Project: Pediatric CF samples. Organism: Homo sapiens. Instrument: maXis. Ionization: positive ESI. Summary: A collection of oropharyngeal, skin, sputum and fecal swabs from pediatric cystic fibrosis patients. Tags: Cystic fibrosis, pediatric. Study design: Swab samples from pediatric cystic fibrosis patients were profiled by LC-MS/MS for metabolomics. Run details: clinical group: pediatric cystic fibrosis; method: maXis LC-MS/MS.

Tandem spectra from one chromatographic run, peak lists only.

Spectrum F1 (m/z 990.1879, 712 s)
strong (>30%): 186.1235 987.2056 987.7108 988.2226 990.1854
medium (5-30%): 117.0871 157.1182 331.2228 447.2919 621.4147

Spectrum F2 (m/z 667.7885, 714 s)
strong (>30%): 389.2459 447.2904 505.3333 563.3795 621.4154 665.5668 667.7908
medium (5-30%): 175.1295 438.2865 664.5527

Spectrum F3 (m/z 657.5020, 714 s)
strong (>30%): 309.2736 310.2895 311.2917 511.4104 655.5336 657.5046
medium (5-30%): 175.1336 233.1785 291.2108 506.3311

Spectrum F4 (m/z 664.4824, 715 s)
strong (>30%): 117.0877 175.1296 215.1422 233.1713 291.2108 389.2469 447.2917 505.3348 563.3755 621.4137

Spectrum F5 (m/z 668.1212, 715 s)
strong (>30%): 175.1314 233.1725 389.2487 438.2832 447.2897 505.3365 563.3723 621.4142 665.5627 668.1238

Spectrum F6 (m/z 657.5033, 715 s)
strong (>30%): 309.2731 657.5067
medium (5-30%): 273.1865 310.2759 311.2949 512.4169 563.3690 654.5074 655.4885 655.5266

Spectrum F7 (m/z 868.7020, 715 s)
strong (>30%): 255.2282 868.7089
medium (5-30%): 241.2124 256.2357 271.2591 387.2999 732.6526 865.6823 866.6636 866.7017

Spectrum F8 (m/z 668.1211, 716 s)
strong (>30%): 175.1290 186.1211 233.1713 389.2495 409.2628 447.2896 563.3769 621.4147 665.5687 668.1224

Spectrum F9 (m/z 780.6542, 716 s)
strong (>30%): 255.2296
medium (5-30%): 125.0910 145.0936 256.2323 283.2636 417.2701 777.5592 778.5501 778.6031 780.6431

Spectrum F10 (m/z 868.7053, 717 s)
strong (>30%): 255.2283 866.6568 868.7159
medium (5-30%): 107.0731 133.0836 256.2334 284.2593 505.3782 864.6368 865.6469

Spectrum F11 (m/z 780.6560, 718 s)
strong (>30%): 255.2311
medium (5-30%): 193.1254 256.2346 283.2581 707.5303 761.6693 777.5715 777.6198 778.5976 780.6617

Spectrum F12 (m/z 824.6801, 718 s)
strong (>30%): 255.2285 824.6804
medium (5-30%): 189.1674 199.1357 253.2116 256.2379 337.3088 522.4178 603.4065 821.7166

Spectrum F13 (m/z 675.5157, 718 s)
strong (>30%): 283.2582 337.1024 365.1340 675.5209
medium (5-30%): 307.2610 395.2612 563.3907 673.5013
weak (<5%): 145.0976 163.0720

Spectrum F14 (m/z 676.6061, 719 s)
strong (>30%): 337.1035 365.1346
medium (5-30%): 255.2272 283.2608 338.1092 366.1383
weak (<5%): 269.2451 284.2629 395.2536 563.3984

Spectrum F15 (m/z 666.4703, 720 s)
strong (>30%): 117.0864 175.1295 186.1218 233.1728 389.2478 447.2919 505.3340 563.3759 621.4158 663.5541

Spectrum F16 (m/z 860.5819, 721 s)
strong (>30%): 792.5955 793.5927
medium (5-30%): 147.1101 337.1045 545.4391 549.4229 680.6031 794.6082 814.5862 857.6456

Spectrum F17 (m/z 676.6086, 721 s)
strong (>30%): 337.1020 365.1338
medium (5-30%): 283.2597 366.1362
weak (<5%): 135.1147 255.2283 269.2470 284.2661 338.1082

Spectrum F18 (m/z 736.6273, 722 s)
strong (>30%): 255.2299 256.2328
medium (5-30%): 125.0925 283.2603 297.2772 298.9677 453.3063 602.5023 733.5501 733.5840

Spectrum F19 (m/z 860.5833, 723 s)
strong (>30%): 792.5969 793.5997
medium (5-30%): 366.1319 792.5007 794.6050 814.5875 857.6668
weak (<5%): 147.1116 857.6222 857.7205

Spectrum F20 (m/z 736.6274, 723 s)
strong (>30%): 255.2288
medium (5-30%): 109.0598 161.0899 199.1457 256.2397 283.2585 297.2733 453.2915 454.3119 734.5916

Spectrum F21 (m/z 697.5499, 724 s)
strong (>30%): 413.2669 697.5549
medium (5-30%): 240.1288 355.2982 383.2216 385.2368 397.2740 454.9704 695.5328 695.5693

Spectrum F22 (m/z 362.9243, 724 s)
strong (>30%): 105.0285 163.0718
medium (5-30%): 106.0410 158.9635 164.0741 243.0947 244.0988 252.8789 361.1823
weak (<5%): 226.9417

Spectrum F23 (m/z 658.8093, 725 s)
strong (>30%): 117.0888 309.2779
medium (5-30%): 115.0701 233.1743 291.2171 310.2799 311.2892 389.2517 409.2693 505.3306

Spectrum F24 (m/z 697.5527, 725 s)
strong (>30%): 695.5760 697.5555
medium (5-30%): 125.0519 365.1308 401.2256 413.2637 414.2723 631.4614 632.5617 695.5335

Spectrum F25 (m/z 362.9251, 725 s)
strong (>30%): 105.0299 163.0733
medium (5-30%): 105.0726 106.0328 134.0972 158.9562 164.0710 243.0964 360.2121 361.2248

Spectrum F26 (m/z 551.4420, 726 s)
strong (>30%): 295.1986 296.2068 551.4479
medium (5-30%): 298.3486 334.2511 337.1152 359.2959 549.3740 549.4741 549.5023

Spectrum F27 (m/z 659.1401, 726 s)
strong (>30%): 233.1721 309.2757 310.2777 311.2928 657.5037
medium (5-30%): 115.0747 175.1287 291.2149 447.2897 505.3393

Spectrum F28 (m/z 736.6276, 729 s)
strong (>30%): 255.2297
medium (5-30%): 226.9498 256.2336 283.2616 297.2732 602.5109 733.5672 733.5948 734.6107 736.6339

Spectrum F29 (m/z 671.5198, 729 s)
strong (>30%): 387.2491 667.7838 668.1223 668.4583 668.7900 671.5176
medium (5-30%): 263.1234 283.2611 602.5189 667.4552

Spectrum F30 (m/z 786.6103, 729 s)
strong (>30%): 783.6039 784.6023 786.6107
medium (5-30%): 195.1380 256.2300 283.2655 307.2722 445.2329 764.5171 783.6662

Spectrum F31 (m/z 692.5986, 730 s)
strong (>30%): 255.2300 283.2615
medium (5-30%): 153.0968 216.9204 256.2349 297.2719 345.2388 409.2638 667.7935 692.6010

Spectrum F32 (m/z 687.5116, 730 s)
strong (>30%): 264.2707 282.2787 380.2429 403.2428 667.4588 667.8000 668.1316 679.4611 684.5342 685.5108

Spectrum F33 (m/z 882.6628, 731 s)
strong (>30%): 311.2950 882.6600
medium (5-30%): 270.9676 307.2663 312.2940 419.2929 543.4357 822.5798 879.6761 880.6492

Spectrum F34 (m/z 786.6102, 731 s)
strong (>30%): 227.1977 255.2272 283.2594 445.2314 783.6217 784.5659 786.6143
medium (5-30%): 307.2645 317.1706 784.6188

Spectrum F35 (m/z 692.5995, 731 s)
strong (>30%): 255.2300
medium (5-30%): 133.0815 256.2266 283.2602 299.2572 537.4241 667.4585 667.7724 668.1124 689.5330

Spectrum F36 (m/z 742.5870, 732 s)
strong (>30%): 742.5854
medium (5-30%): 107.0644 255.2278 256.2262 429.2583 488.3450 677.5982 739.5610 739.6140 740.5848

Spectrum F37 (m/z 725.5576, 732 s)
strong (>30%): 725.5563
medium (5-30%): 107.0676 333.2133 397.3801 413.2583 583.3696 602.5127 667.4358 721.6093 723.5706

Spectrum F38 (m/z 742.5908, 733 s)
strong (>30%): 742.5865
medium (5-30%): 226.9512 255.0567 387.2586 456.3044 460.2671 676.5758 739.5441 739.5873 740.6086

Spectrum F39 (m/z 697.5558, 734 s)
strong (>30%): 697.5547
medium (5-30%): 255.2307 283.2621 311.2902 387.2509 415.2874 629.4631 631.4664 695.5797
weak (<5%): 233.0740

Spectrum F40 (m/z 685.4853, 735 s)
strong (>30%): 157.1208 233.1724 349.2574 363.2496 438.2983 505.3293 563.3807 666.6384 679.4512 683.5340

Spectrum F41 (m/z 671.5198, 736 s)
strong (>30%): 387.2466 388.2555 668.4551 671.5221
medium (5-30%): 385.2326 389.2415 667.7850 668.1146 668.5648 668.7925

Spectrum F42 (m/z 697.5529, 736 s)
strong (>30%): 697.5582
medium (5-30%): 216.9172 255.2276 383.2257 385.2303 387.2462 551.4486 631.4727 695.5219 695.5804

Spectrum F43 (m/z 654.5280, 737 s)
strong (>30%): 337.1026 338.1070
medium (5-30%): 369.2364 654.5366
weak (<5%): 283.2639 309.2834 339.1133 343.2292 651.5542 652.5498

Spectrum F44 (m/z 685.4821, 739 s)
strong (>30%): 175.1309 186.1223 233.1738 380.2420 438.2947 447.2936 563.3799 621.4177 679.4490 682.5221

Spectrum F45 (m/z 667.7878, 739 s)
strong (>30%): 325.1947 365.1357 366.1356 505.3288 563.3812 665.5635 667.7869
medium (5-30%): 389.2396 409.2615 447.2855

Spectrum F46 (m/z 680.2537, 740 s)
strong (>30%): 337.1027 365.1341
medium (5-30%): 366.1377
weak (<5%): 175.1285 338.1073 367.1357 447.2874

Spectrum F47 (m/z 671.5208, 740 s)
strong (>30%): 387.2483 388.2519 671.5233
medium (5-30%): 325.1939 412.2881 667.7902 668.4539 668.4854 668.5497 669.5146

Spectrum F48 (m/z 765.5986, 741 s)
strong (>30%): 309.2799 409.2699 447.2928 467.8105 505.3289 525.3463 554.3718 554.8890 763.5928 765.6022

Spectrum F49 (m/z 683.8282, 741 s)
strong (>30%): 365.1341 366.1371 681.5274
medium (5-30%): 117.0861 175.1304 337.1007 338.1045 447.2901 505.3374 563.3697

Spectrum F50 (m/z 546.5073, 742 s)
strong (>30%): 283.2607
medium (5-30%): 141.1581 164.9128 205.1427 233.0746 284.2628
weak (<5%): 227.1992 248.0004 260.1668 337.1030

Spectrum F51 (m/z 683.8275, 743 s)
strong (>30%): 175.1291 365.1341 366.1339 681.5226
medium (5-30%): 157.1174 233.1698 273.1803 338.1023 563.3693 679.4601

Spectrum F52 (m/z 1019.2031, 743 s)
strong (>30%): 233.1717 1016.2217 1016.7220 1017.2318 1017.6840 1019.2026
medium (5-30%): 117.0849 157.1171 302.2072 1016.7980

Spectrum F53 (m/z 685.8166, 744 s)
strong (>30%): 117.0861 175.1291 186.1213 233.1715 447.2923 505.3291 563.3771 679.4576 682.5307 683.5247

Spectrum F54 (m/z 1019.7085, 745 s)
strong (>30%): 175.1287 1016.2408 1016.7381 1017.2327 1017.7134 1019.7130
medium (5-30%): 117.0882 159.1326 447.3011 969.7078

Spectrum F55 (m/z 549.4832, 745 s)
strong (>30%): 133.0977 175.1108 283.2626 284.2641 337.0994 549.4796
medium (5-30%): 142.0720 147.1198 176.1082 244.0930

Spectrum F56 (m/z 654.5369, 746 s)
strong (>30%): 337.1025 338.1069
medium (5-30%): 317.1701 339.1087 651.5549 654.5341
weak (<5%): 195.0973 309.2720 371.2533 652.5565

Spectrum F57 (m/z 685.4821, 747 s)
strong (>30%): 117.0877 175.1291 233.1716 389.2503 409.2640 447.2917 505.3347 563.3773 621.4166 679.4610

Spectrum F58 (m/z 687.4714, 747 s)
strong (>30%): 175.1317 186.1197 389.2499 409.2676 438.2856 447.2916 563.3798 621.4180 679.4607 687.4679

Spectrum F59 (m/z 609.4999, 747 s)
strong (>30%): 609.5034
medium (5-30%): 158.9623 282.3086 327.2255 329.2103 337.1024 338.1116 355.0623 365.1353 607.5203

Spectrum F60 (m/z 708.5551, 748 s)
strong (>30%): 365.1329
medium (5-30%): 366.1372 708.5474
weak (<5%): 121.0966 267.1514 337.1021 361.2325 367.1431 640.4817 687.4615

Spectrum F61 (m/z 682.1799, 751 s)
strong (>30%): 337.1025 365.1339
medium (5-30%): 175.1303 233.1716 366.1381 447.2906 505.3326 563.3738 607.3901 663.4535

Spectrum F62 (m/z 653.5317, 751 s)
strong (>30%): 337.1028
medium (5-30%): 338.1066 653.5317
weak (<5%): 256.2357 317.1718 339.1079 371.2542

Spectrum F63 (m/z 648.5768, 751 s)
strong (>30%): 255.2285 337.1015
medium (5-30%): 256.2333 338.1061
weak (<5%): 195.1039 283.2628

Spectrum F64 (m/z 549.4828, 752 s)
strong (>30%): 283.2599 549.4779
medium (5-30%): 109.0982 133.0966 147.0779 193.1161 240.2370 298.3512 337.1027 501.4287

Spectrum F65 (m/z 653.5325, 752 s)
strong (>30%): 337.1018 653.5298
medium (5-30%): 338.1077
weak (<5%): 195.0962 317.1656 339.1091 651.5026 651.5525

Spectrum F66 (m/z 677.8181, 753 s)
strong (>30%): 337.1022 365.1333 607.3898 663.4527
medium (5-30%): 175.1309 338.1045 366.1368 551.3254 608.3922 664.4543

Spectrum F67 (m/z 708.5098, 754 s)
strong (>30%): 365.1342 366.1406 495.2631 551.3286 607.3909 663.4504
medium (5-30%): 552.3295 608.3916 664.4617 705.5657

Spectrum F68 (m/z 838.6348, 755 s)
strong (>30%): 838.6434
medium (5-30%): 174.0971 176.1185 195.7952 311.2935 583.4127 701.3595 834.7131 835.6708 836.6572

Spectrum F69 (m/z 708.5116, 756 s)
strong (>30%): 365.1324 495.2645 551.3310 552.3304 607.3908 608.3931 663.4523
medium (5-30%): 366.1360 496.2693 664.4621

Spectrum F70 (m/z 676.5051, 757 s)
strong (>30%): 337.1042 365.1339 607.3905 663.4539
medium (5-30%): 366.1382 551.3320
weak (<5%): 117.0862 175.1310 495.2665 664.4587

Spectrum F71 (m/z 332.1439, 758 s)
strong (>30%): 105.0300 149.0565
medium (5-30%): 91.0498 150.0622
weak (<5%): 105.0778 108.8927 112.0779 128.0571

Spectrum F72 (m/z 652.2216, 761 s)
strong (>30%): 337.1031
medium (5-30%): 338.1061
weak (<5%): 255.2234 339.1090 591.4727

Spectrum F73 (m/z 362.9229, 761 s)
strong (>30%): 105.0306 163.0710
medium (5-30%): 105.0627 106.0310 106.0481 135.0388 147.1266 164.0746 165.0760 305.0473

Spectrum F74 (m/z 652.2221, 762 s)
strong (>30%): 337.1021
medium (5-30%): 255.2304 338.1060
weak (<5%): 339.1060

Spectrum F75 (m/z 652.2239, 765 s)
strong (>30%): 337.1025
medium (5-30%): 338.1068
weak (<5%): 255.2267 339.1061

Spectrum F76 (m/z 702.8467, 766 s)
strong (>30%): 175.1308 226.9473 307.2617 365.1326
medium (5-30%): 117.0885 157.1147 291.2196 308.2687 309.2703 387.2427

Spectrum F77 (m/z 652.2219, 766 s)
strong (>30%): 337.1023
medium (5-30%): 255.2305 338.1064
weak (<5%): 256.2346 339.1096

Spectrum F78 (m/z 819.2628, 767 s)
strong (>30%): 175.1285 233.1728 636.5981 654.6001 655.6161
medium (5-30%): 215.1390 554.3687 612.4157 621.4222 816.6816

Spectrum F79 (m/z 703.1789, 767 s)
strong (>30%): 307.2599 365.1321
medium (5-30%): 117.0859 233.1709 308.2665 311.2919 409.7644 430.9073 701.5253 701.5623

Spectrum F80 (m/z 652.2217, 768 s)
strong (>30%): 337.1021
medium (5-30%): 255.2296 338.1058
weak (<5%): 256.2317 339.1039

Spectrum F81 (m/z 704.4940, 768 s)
strong (>30%): 365.1332
medium (5-30%): 175.1313 226.9494 233.1748 307.2568 311.2914 367.3574 525.8642 679.4581 701.5456

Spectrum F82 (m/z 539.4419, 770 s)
strong (>30%): 227.1387
medium (5-30%): 90.9732 145.0984 200.9527 219.0444 228.1489 229.1454 265.2634 279.1062 539.4447

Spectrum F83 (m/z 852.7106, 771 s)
strong (>30%): 283.2607 284.2632 337.1010 338.1083 539.4421 852.7141
medium (5-30%): 540.4385 565.4288 709.5323 850.7106

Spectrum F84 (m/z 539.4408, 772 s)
strong (>30%): 227.1373 539.4404
medium (5-30%): 90.9718 105.0641 158.9638 227.1867 228.1391 229.1610 282.2731 337.1076

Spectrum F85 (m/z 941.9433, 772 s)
strong (>30%): 119.0475 133.0812 147.0416 163.0740 177.1098 207.0986 251.1285 939.4555 939.6827 941.9412

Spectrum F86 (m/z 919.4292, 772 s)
strong (>30%): 119.0468 133.0807 163.0730 177.1070 207.0999 251.1262 425.2517 915.7147 917.4333 919.4382

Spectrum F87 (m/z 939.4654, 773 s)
strong (>30%): 133.0813 163.0720 177.1083 189.0889 207.1017 251.1257 295.1520 513.3051 937.6672 939.4651

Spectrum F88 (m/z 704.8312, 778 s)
strong (>30%): 365.1336
medium (5-30%): 175.1311 233.1727 311.2928 366.1436 409.2639 447.2942 505.3379 621.4152 679.4578

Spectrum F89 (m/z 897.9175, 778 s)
strong (>30%): 133.0808 134.0876 177.1086 189.0883 207.1026 221.1389 233.1182 283.2582 893.6553 895.6643

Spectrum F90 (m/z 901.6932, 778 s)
strong (>30%): 283.2598 284.2633 899.3880 899.8891 901.6919
medium (5-30%): 617.4836 897.6742 898.6976 898.7732 899.7022

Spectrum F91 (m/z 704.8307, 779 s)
strong (>30%): 365.1330
medium (5-30%): 117.0854 175.1282 233.1707 366.1342 389.2482 447.2905 505.3347 621.4175 679.4556

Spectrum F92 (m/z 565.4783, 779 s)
strong (>30%): 565.4734
medium (5-30%): 193.1303 226.9534 262.2537 263.2496 309.2147 337.0982 563.3755
weak (<5%): 159.1142 283.1981

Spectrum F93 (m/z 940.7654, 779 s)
strong (>30%): 283.2617 284.2626 940.7623
medium (5-30%): 133.0819 177.1131 201.1683 207.1038 251.1330 298.7280 321.1735

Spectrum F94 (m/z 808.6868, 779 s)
strong (>30%): 283.2604
medium (5-30%): 109.0617 115.0745 133.0826 177.1091 284.2676 309.2772 805.5829 805.6608 808.6965

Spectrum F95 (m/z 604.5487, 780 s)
strong (>30%): 255.2290
medium (5-30%): 256.2368 261.1131 297.2740 365.1342 366.1446 601.5014 602.4987
weak (<5%): 195.1006 337.1081

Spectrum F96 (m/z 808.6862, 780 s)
strong (>30%): 283.2605
medium (5-30%): 133.0810 145.0634 207.1071 227.1278 284.2609 337.0969 783.8841 805.5994 808.6803

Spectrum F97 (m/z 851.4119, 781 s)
strong (>30%): 119.0476 133.0841 163.0749 177.1094 207.1025 251.1282 283.2627 337.1030 848.6921 849.6937

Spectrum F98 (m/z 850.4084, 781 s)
strong (>30%): 133.0820 147.0452 163.0740 207.1014 251.1286 283.2602 315.2959 513.3112 847.6702 848.6581

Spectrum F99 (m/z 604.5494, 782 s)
strong (>30%): 255.2283
medium (5-30%): 147.0780 256.2329 282.2764 283.2579 291.1860 365.1331 366.1387 395.3643 601.4904

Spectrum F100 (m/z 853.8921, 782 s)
strong (>30%): 119.0501 133.0828 177.1079 207.1011 208.1040 283.2637 337.1049 851.6871 853.8879
medium (5-30%): 251.1310
